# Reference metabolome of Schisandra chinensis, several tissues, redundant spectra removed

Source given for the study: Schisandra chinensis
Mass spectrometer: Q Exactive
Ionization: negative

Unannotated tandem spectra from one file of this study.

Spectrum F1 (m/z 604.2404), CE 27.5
strong (>30%): 61.988

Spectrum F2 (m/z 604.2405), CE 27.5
strong (>30%): 61.988

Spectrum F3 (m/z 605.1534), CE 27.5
strong (>30%): 227.035 255.030 284.033 605.152
medium (5-30%): 59.014 256.036 285.039
weak (<5%): 61.988 151.004 178.998 228.039 251.166 545.263

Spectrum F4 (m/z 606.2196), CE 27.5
strong (>30%): 61.988

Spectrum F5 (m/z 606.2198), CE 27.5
strong (>30%): 61.988

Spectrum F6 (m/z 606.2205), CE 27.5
strong (>30%): 61.988

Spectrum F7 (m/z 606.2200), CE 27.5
strong (>30%): 61.988

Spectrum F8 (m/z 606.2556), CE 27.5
strong (>30%): 61.988
medium (5-30%): 96.960

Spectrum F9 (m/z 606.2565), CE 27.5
strong (>30%): 61.988

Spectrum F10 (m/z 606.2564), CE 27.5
strong (>30%): 61.988
weak (<5%): 59.014

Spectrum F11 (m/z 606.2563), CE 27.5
strong (>30%): 61.988
weak (<5%): 59.014 546.280

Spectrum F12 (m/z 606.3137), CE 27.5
strong (>30%): 61.988
weak (<5%): 69.011

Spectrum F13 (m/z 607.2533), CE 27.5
strong (>30%): 68.996 112.986
medium (5-30%): 78.959 96.960 96.970
weak (<5%): 61.988

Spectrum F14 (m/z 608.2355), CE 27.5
strong (>30%): 373.130 403.176
medium (5-30%): 287.057 341.103 357.135 371.150 388.153 404.180
weak (<5%): 61.988 272.035 288.065 315.087 326.081 342.110 343.082 345.134 356.128 374.132

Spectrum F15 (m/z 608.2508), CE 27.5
strong (>30%): 505.223
medium (5-30%): 61.988 121.030 461.236 505.298 506.226
weak (<5%): 59.014 68.995 87.009 99.045 127.039 136.042 399.234

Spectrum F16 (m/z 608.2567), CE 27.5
strong (>30%): 61.988

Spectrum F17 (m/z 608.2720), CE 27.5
strong (>30%): 61.988

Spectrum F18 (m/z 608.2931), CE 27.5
strong (>30%): 61.988

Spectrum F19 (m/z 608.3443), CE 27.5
strong (>30%): 61.988
medium (5-30%): 99.045 384.117 385.120 386.123
weak (<5%): 121.030 326.076 327.079 354.073 355.074 383.117

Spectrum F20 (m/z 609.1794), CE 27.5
strong (>30%): 116.929
medium (5-30%): 99.926
weak (<5%): 61.988 75.009 117.020 117.929

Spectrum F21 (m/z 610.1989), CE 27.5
strong (>30%): 61.988
weak (<5%): 300.027 301.031

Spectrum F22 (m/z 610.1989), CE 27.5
strong (>30%): 61.988
weak (<5%): 300.027 301.031

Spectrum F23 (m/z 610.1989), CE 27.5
strong (>30%): 61.988
weak (<5%): 300.027 301.031

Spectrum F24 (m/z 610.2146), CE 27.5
strong (>30%): 61.988

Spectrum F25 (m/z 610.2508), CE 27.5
strong (>30%): 61.988

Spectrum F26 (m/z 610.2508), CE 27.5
strong (>30%): 61.988

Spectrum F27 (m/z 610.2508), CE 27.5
strong (>30%): 61.988
medium (5-30%): 293.212
weak (<5%): 78.959 99.045

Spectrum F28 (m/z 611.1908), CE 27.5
strong (>30%): 575.214
medium (5-30%): 61.988 531.225 576.218 611.190
weak (<5%): 73.030 137.061 399.144 455.173 473.183 513.214

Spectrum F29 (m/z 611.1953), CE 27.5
strong (>30%): 116.929
medium (5-30%): 61.988 99.926
weak (<5%): 82.954 96.960 117.020 117.929

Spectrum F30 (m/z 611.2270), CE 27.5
strong (>30%): 61.988 68.999 69.003 82.954 537.301
medium (5-30%): 57.017 59.014 96.961 611.224
